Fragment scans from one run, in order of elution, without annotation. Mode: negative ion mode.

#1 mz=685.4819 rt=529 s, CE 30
603.150 0.97, 545.430 1.00, 536.849 0.91, 512.608 0.93, 430.309 0.89
403.260 1.00, 362.087 0.94, 259.721 0.88, 77.982 0.83

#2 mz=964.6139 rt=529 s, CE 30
918.606 1.00, 826.034 0.58, 656.051 0.53, 632.487 0.51, 447.968 0.49
279.040 0.60, 129.973 0.45, 123.013 0.51, 104.077 0.49, 91.994 0.51

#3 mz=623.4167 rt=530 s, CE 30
555.336 1.00, 405.394 0.07, 339.327 0.24, 290.228 0.08, 272.257 0.07
211.138 0.06, 94.040 0.07

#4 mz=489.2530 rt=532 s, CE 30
443.248 0.06, 427.216 0.57, 359.154 1.00

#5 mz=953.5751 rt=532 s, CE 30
915.591 1.00, 869.985 0.67, 540.978 0.57, 523.441 0.65, 465.300 0.69
407.743 0.77, 333.404 0.65, 277.181 0.68, 228.280 0.66, 163.201 0.57
135.138 0.65, 79.004 0.61

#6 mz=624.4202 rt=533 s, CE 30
556.340 1.00, 428.165 0.28, 339.327 0.74, 309.031 0.25, 175.831 0.32
141.141 0.26, 105.928 0.24

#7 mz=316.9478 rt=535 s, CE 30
112.985 1.00

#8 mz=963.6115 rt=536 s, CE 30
917.601 1.00, 799.382 0.29, 726.695 0.32, 609.409 0.40, 608.404 0.25
407.779 0.24, 362.753 0.24, 278.184 0.35, 277.181 0.67, 255.947 0.23
207.076 0.24, 134.174 0.23, 128.055 0.22, 78.047 0.23

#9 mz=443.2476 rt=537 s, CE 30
427.216 0.45, 359.154 1.00, 170.944 0.03, 112.986 0.06, 102.957 0.27

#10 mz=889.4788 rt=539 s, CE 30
685.516 1.00, 580.203 0.03, 445.269 0.06, 405.275 0.04, 279.233 0.06
145.062 0.05, 127.051 0.05, 112.985 0.04

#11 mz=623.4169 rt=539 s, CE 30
577.484 0.14, 555.337 1.00, 538.822 0.14, 510.020 0.16, 408.097 0.19
339.327 0.29, 251.799 0.14

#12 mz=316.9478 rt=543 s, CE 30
173.489 0.07, 112.985 1.00

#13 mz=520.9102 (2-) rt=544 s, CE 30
316.948 0.07, 248.960 0.58, 180.973 0.37, 173.491 0.09, 112.985 1.00

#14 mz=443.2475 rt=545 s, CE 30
427.216 0.53, 359.153 1.00, 170.944 0.06, 112.985 0.12, 102.957 0.65

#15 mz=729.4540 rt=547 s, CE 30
615.458 0.41, 593.479 0.45, 468.924 0.14, 431.350 0.14, 409.828 0.19
374.939 0.14, 349.236 0.15, 333.205 0.25, 311.223 0.97, 281.249 0.53
277.217 0.19, 233.116 1.00, 174.166 0.11, 112.985 0.65

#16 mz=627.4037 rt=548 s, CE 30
463.233 1.00, 242.819 0.74, 210.206 0.75, 121.000 0.79, 91.946 0.79
75.931 0.78

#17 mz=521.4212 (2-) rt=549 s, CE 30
521.422 0.04, 316.948 0.07, 281.249 0.26, 257.177 0.03, 248.960 0.60
239.165 0.32, 180.973 0.37, 173.486 0.14, 112.985 1.00

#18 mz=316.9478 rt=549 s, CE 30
112.985 1.00

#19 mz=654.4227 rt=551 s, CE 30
612.044 0.20, 372.831 0.20, 324.386 0.21, 203.061 0.22, 148.881 0.21
148.872 0.22, 148.857 0.39, 148.849 0.43, 148.840 0.47, 148.831 1.00
148.823 0.41, 148.815 0.26, 148.807 0.21, 102.997 0.20

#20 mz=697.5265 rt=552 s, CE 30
697.525 0.24, 679.919 0.14, 561.324 0.16, 528.963 0.13, 496.171 0.14
493.335 1.00, 459.296 0.54, 441.285 0.69, 426.312 0.16, 281.248 0.27
279.233 0.37, 216.103 0.14, 199.961 0.14, 131.111 0.14

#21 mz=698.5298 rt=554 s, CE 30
524.158 0.41, 494.339 1.00, 460.299 0.41, 442.288 0.42, 412.801 0.38
282.252 0.78, 149.089 0.34, 87.954 0.39

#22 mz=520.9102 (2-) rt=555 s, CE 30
316.948 0.07, 248.960 0.57, 180.973 0.35, 173.491 0.09, 112.985 1.00

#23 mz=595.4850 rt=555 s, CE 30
595.490 0.15, 331.250 0.04, 329.232 0.04, 313.240 1.00, 312.226 0.32
311.223 0.20, 294.215 0.03, 283.255 0.14, 282.252 0.24, 281.249 0.76
212.137 0.04, 171.102 0.07, 160.167 0.04, 139.862 0.03

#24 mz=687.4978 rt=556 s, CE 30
670.744 0.44, 619.193 0.43, 535.373 0.44, 447.664 0.38, 406.925 0.45
381.218 0.42, 280.237 0.97, 204.855 0.39, 145.062 0.56, 136.900 0.38
127.051 1.00, 82.948 0.38

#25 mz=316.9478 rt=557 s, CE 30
112.985 1.00

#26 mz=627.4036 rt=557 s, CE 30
546.764 0.74, 303.046 1.00, 245.732 0.76, 179.188 0.74, 130.846 0.62

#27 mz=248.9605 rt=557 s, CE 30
173.489 0.16, 112.985 1.00

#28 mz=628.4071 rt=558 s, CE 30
508.810 0.96, 452.150 0.91, 354.713 0.94, 321.036 1.00, 283.087 0.95

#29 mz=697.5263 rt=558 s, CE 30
596.342 0.10, 551.396 0.10, 493.335 0.57, 459.296 0.10, 441.287 0.18
371.441 0.09, 313.238 0.14, 294.230 0.09, 282.906 0.09, 281.249 1.00
279.233 0.17, 102.957 0.08, 93.978 0.08

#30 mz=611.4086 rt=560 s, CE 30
530.081 1.00, 291.093 0.90, 186.088 0.91, 184.190 0.98, 107.040 0.91

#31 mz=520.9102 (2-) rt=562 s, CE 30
316.948 0.08, 248.961 0.55, 180.973 0.38, 173.485 0.08, 112.985 1.00

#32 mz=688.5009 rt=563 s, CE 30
668.481 0.97, 407.304 0.94, 357.366 0.79, 314.040 0.81, 249.765 1.00
148.854 0.85, 122.849 0.86, 105.919 0.88

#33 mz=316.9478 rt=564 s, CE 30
112.985 1.00

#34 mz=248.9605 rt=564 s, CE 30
173.492 0.10, 173.482 0.07, 112.985 1.00

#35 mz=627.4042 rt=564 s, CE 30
397.093 1.00, 256.979 0.79, 165.122 0.88

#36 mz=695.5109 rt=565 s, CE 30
515.791 0.56, 483.566 0.54, 474.209 0.53, 422.491 0.52, 404.070 0.49
359.421 0.52, 281.249 1.00, 241.132 0.48, 210.006 0.45

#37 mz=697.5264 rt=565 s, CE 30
661.516 0.07, 629.469 0.30, 544.744 0.07, 527.734 0.08, 493.338 0.25
313.238 0.14, 295.229 0.08, 289.111 0.06, 281.735 0.07, 281.249 1.00
279.233 0.08, 172.030 0.06, 140.012 0.11, 131.863 0.07

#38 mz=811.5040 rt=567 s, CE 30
639.973 0.07, 511.811 0.08, 442.934 0.09, 401.109 0.07, 334.268 0.08
326.307 0.07, 303.051 0.07, 279.233 0.10, 158.975 0.53, 148.861 0.08
100.933 1.00

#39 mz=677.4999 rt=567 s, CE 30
502.549 0.24, 188.176 0.25, 148.830 1.00, 148.807 0.35, 120.857 0.23
79.111 0.22

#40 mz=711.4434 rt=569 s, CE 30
643.455 0.13, 597.451 0.59, 575.469 0.34, 335.220 0.11, 295.228 1.00
279.233 0.93, 148.857 0.16, 148.849 0.21, 148.840 0.22, 148.831 0.37
148.822 0.20, 148.814 0.17, 148.806 0.09, 112.986 0.84

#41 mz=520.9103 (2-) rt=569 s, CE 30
316.948 0.06, 248.961 0.55, 180.973 0.38, 173.490 0.12, 112.985 1.00

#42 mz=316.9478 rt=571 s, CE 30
112.985 1.00

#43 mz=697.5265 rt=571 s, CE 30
692.239 0.09, 661.516 0.16, 629.467 0.26, 500.738 0.09, 493.337 0.21
459.296 0.11, 436.985 0.11, 404.939 0.08, 339.088 0.10, 313.238 0.10
306.993 0.10, 281.249 1.00, 277.219 0.09

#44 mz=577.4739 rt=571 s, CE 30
577.482 0.14, 315.245 0.09, 314.242 0.15, 313.237 0.06, 297.244 0.27
297.234 0.23, 296.231 0.59, 295.228 0.43, 281.239 0.54, 280.236 1.00
279.233 0.88, 278.221 0.14, 277.217 0.10, 171.102 0.08

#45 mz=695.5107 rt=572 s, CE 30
502.372 0.35, 417.785 0.30, 409.713 0.29, 365.971 0.35, 329.114 0.36
311.223 0.31, 281.248 1.00, 280.851 0.29, 280.318 0.30, 240.855 0.31
94.059 0.27

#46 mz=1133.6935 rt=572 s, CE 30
1133.685 0.21, 875.530 0.38, 784.530 0.17, 662.776 0.18, 397.089 0.17
257.155 1.00, 148.883 0.17, 148.860 0.19, 148.852 0.27, 148.844 0.42
148.836 0.76, 148.827 0.48, 148.818 0.49, 148.811 0.27

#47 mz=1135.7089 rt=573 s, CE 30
1135.708 0.87, 929.541 0.08, 917.542 0.25, 875.531 1.00, 657.366 0.40
615.353 0.55, 567.334 0.16, 521.276 0.08, 497.287 0.08, 439.198 0.09
397.187 0.17, 349.165 0.08, 237.114 0.11, 205.160 0.20

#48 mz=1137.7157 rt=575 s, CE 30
1137.715 1.00, 876.537 0.38, 645.465 0.29, 453.284 0.27, 407.881 0.29
407.851 0.36, 375.930 0.27, 284.321 0.27, 222.145 0.28, 198.245 0.23
160.926 0.27, 125.915 0.22

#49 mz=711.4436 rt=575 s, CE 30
597.450 0.50, 407.422 0.22, 331.880 0.15, 295.228 0.90, 279.823 0.15
279.233 1.00, 278.220 0.50, 277.218 0.72, 254.220 0.33, 253.217 0.48
194.095 0.15, 166.875 0.15, 113.865 0.16, 112.985 0.93

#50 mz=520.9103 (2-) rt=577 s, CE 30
316.949 0.06, 248.960 0.54, 180.973 0.37, 173.489 0.12, 112.985 1.00

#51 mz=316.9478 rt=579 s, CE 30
112.985 1.00

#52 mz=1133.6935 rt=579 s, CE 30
1133.694 1.00, 770.316 0.12, 642.410 0.12, 617.589 0.12, 257.155 0.18
173.064 0.11, 86.992 0.09

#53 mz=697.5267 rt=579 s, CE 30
661.516 1.00, 281.249 0.83, 255.233 0.21, 149.087 0.18, 140.012 0.17
93.995 0.17

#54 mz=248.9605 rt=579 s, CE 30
173.492 0.15, 173.482 0.05, 139.869 0.03, 112.985 1.00, 103.783 0.03
78.147 0.03

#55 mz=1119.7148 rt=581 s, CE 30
1013.049 0.38, 901.546 0.75, 683.382 0.78, 635.719 0.47, 535.442 0.39
515.002 0.43, 411.338 0.35, 407.201 0.44, 407.167 0.42, 356.838 0.43
259.077 0.35, 224.950 0.35, 205.160 1.00, 112.985 0.70

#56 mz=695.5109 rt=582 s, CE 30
406.450 1.00, 406.417 0.87, 281.248 0.88, 216.267 0.81, 105.975 0.64

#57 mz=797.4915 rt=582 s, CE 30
661.517 1.00, 646.055 0.04, 531.896 0.04, 379.738 0.04, 280.236 0.09
279.233 0.20, 255.232 0.04, 148.848 0.05, 148.843 0.05, 148.832 0.17
148.816 0.04, 127.051 0.06, 125.138 0.04

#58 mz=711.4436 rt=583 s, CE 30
643.459 0.06, 597.450 0.14, 450.263 0.06, 295.228 0.24, 280.236 0.08
279.233 0.34, 278.221 0.72, 277.217 1.00, 254.221 0.27, 253.217 0.38
252.205 0.10, 251.202 0.08, 196.038 0.06, 112.986 0.26

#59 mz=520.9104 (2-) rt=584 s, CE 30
316.948 0.08, 281.248 0.03, 248.961 0.56, 180.973 0.33, 173.493 0.05
173.484 0.10, 112.985 1.00

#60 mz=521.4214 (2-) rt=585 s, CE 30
521.422 0.12, 406.200 0.05, 378.645 0.05, 316.948 0.06, 311.222 0.14
293.212 0.13, 283.265 0.05, 281.249 0.12, 248.961 0.44, 239.165 0.05
227.202 0.50, 180.973 0.39, 173.487 0.42, 112.985 1.00

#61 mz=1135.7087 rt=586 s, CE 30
1135.708 1.00, 875.531 0.74, 592.319 0.39, 412.677 0.36, 327.309 0.34
267.256 0.36, 173.208 0.33, 142.913 0.35, 102.957 0.48

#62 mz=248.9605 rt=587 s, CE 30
173.486 0.27, 168.634 0.04, 140.853 0.04, 128.447 0.03, 112.985 1.00
112.225 0.04, 98.089 0.04

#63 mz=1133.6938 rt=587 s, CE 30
1133.697 0.75, 1079.384 0.85, 1033.052 0.79, 636.953 1.00, 423.067 0.76
409.859 0.94, 371.114 0.72, 354.418 0.70, 324.308 0.72, 212.236 0.76
168.966 0.83, 138.828 0.80, 117.842 0.67, 99.947 0.66

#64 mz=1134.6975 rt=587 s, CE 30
1134.693 0.37, 976.399 0.28, 609.950 0.27, 606.797 0.29, 148.869 0.27
148.861 0.31, 148.853 0.38, 148.844 0.57, 148.836 1.00, 148.826 0.63
148.818 0.53, 148.810 0.28, 102.956 0.48, 81.971 0.30

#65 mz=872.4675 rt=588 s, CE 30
736.493 0.20, 476.279 0.05, 279.233 0.71, 277.217 1.00, 112.986 0.04

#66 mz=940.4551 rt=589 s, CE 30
736.494 0.31, 476.278 0.06, 279.233 0.68, 277.217 1.00, 112.985 0.14

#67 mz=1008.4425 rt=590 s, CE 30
736.492 0.58, 721.326 0.10, 478.220 0.09, 458.929 0.08, 406.729 0.10
279.233 0.58, 277.217 1.00, 239.845 0.08, 215.972 0.08, 183.900 0.08
159.190 0.09, 112.985 0.45

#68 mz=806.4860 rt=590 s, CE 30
738.496 0.12, 637.657 0.05, 406.900 0.06, 295.722 0.05, 281.241 0.19
280.237 0.53, 279.235 0.59, 278.221 1.00, 277.217 0.86, 196.038 0.05
152.996 0.05, 143.893 0.05, 142.122 0.05, 75.972 0.05

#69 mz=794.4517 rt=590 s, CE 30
736.491 0.10, 445.161 0.04, 409.325 0.05, 367.924 0.05, 310.898 0.04
279.233 0.68, 277.217 1.00, 267.840 0.04

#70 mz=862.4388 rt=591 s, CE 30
794.446 0.12, 736.492 0.35, 559.223 0.14, 477.535 0.14, 421.385 0.14
401.058 0.14, 279.233 0.73, 277.217 1.00, 217.797 0.13, 159.853 0.13
102.956 0.13, 90.105 0.11, 79.893 0.12

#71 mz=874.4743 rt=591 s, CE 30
847.453 0.19, 738.497 0.40, 624.111 0.22, 283.938 0.21, 280.236 0.59
279.235 0.35, 278.220 0.78, 277.217 1.00, 266.840 0.20, 215.850 0.22
184.930 0.18, 160.802 0.19, 150.024 0.22, 118.952 0.18

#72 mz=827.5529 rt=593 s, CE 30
767.535 0.16, 538.248 0.05, 506.314 0.08, 405.988 0.05, 393.937 0.04
282.242 0.12, 281.239 0.44, 280.237 0.98, 279.233 0.48, 279.222 0.29
278.221 1.00, 277.217 0.66, 232.929 0.05, 168.043 0.06

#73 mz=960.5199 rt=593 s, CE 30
112.985 1.00

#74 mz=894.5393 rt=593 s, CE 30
381.997 0.06, 278.064 0.07, 243.862 0.07, 139.155 0.06, 114.990 0.10
113.989 0.11, 112.985 1.00, 105.976 0.06, 84.085 0.06

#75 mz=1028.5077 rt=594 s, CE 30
961.821 0.04, 810.776 0.04, 730.777 0.04, 625.668 0.04, 479.085 0.04
426.695 0.04, 410.035 0.07, 339.301 0.04, 180.973 0.05, 112.985 1.00
75.016 0.03

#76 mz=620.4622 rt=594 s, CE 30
574.454 0.20, 312.226 0.33, 311.223 0.26, 294.216 0.20, 293.212 0.22
280.236 0.93, 279.233 1.00, 276.205 0.04, 275.201 0.04, 193.124 0.03
171.103 0.04

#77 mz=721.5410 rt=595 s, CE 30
661.586 0.03, 661.520 1.00, 660.517 0.11, 659.515 0.05, 169.046 0.04
168.043 0.16

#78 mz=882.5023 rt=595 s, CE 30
527.679 0.12, 472.083 0.15, 372.268 0.12, 279.234 0.15, 277.218 0.12
162.837 0.12, 135.917 0.12, 108.128 0.11, 102.957 1.00, 94.066 0.13

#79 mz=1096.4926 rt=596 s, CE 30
885.006 0.10, 708.920 0.11, 468.284 0.11, 413.137 0.11, 407.090 0.15
400.964 0.10, 269.191 0.08, 180.972 0.11, 168.808 0.10, 143.909 0.08
112.985 1.00, 94.988 0.08

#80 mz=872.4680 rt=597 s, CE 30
736.493 0.25, 476.280 0.06, 279.233 0.72, 277.217 1.00, 196.038 0.03

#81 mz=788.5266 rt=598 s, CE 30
660.517 0.20, 651.386 0.07, 513.846 0.08, 407.224 0.07, 281.895 0.08
230.189 0.07, 172.157 0.07, 146.980 0.07, 113.114 0.07, 112.985 1.00

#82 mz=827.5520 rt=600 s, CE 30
767.535 0.14, 406.374 0.04, 406.326 0.04, 342.746 0.04, 282.243 0.11
281.239 0.54, 280.237 1.00, 279.234 0.60, 279.224 0.18, 278.221 0.99
277.217 0.76, 248.778 0.04, 174.050 0.04, 168.043 0.05

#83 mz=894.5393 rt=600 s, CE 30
808.341 0.06, 407.790 0.07, 360.755 0.05, 249.862 0.05, 247.293 0.06
234.871 0.06, 225.194 0.06, 150.026 0.06, 112.986 1.00, 102.945 0.06
92.967 0.05, 83.958 0.05

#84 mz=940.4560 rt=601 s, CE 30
736.494 0.15, 491.434 0.12, 279.233 0.74, 277.217 1.00, 193.179 0.11
166.984 0.11, 155.185 0.11, 112.985 0.13

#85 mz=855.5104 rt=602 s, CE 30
659.513 0.23, 533.484 0.06, 169.817 0.05, 165.152 0.06, 156.121 0.05
112.986 1.00

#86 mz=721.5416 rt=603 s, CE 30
661.520 1.00, 661.455 0.03, 660.517 0.09, 659.514 0.05, 169.046 0.04
168.043 0.17, 78.959 0.06

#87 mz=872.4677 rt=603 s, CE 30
736.491 0.21, 670.869 0.05, 625.249 0.05, 335.210 0.05, 279.233 0.67
277.217 1.00, 169.030 0.04, 103.062 0.04

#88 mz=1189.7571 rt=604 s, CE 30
1187.839 0.13, 967.594 0.38, 913.586 0.34, 740.662 0.14, 595.857 0.14
526.063 0.13, 406.754 0.17, 402.730 0.12, 351.111 0.11, 257.156 0.16
221.155 1.00, 190.109 0.11, 138.033 0.10, 81.032 0.12

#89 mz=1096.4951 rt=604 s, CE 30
846.294 0.08, 458.449 0.07, 407.216 0.08, 239.955 0.08, 210.023 0.07
201.908 0.06, 180.973 0.20, 119.865 0.06, 112.985 1.00

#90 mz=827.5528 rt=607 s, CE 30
767.534 0.12, 763.288 0.08, 633.497 0.09, 629.070 0.08, 300.817 0.09
281.239 0.50, 280.237 0.95, 279.235 0.99, 278.221 1.00, 277.217 0.60
152.995 0.08

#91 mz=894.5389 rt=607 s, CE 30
658.822 0.10, 599.456 0.10, 407.241 0.11, 279.233 0.14, 118.032 0.10
112.986 1.00, 110.879 0.09, 96.893 0.09

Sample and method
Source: Helicoverpa armigera
Mass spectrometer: Thermo Fusion Tribrid Orbitrap
Run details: material: whole larvae; time: mid response (12-24 h); method: negative mode; medium: artificial diet; treatment: artificial diet with rCanPI-7 protease inhibitor; sample source: Mid
Data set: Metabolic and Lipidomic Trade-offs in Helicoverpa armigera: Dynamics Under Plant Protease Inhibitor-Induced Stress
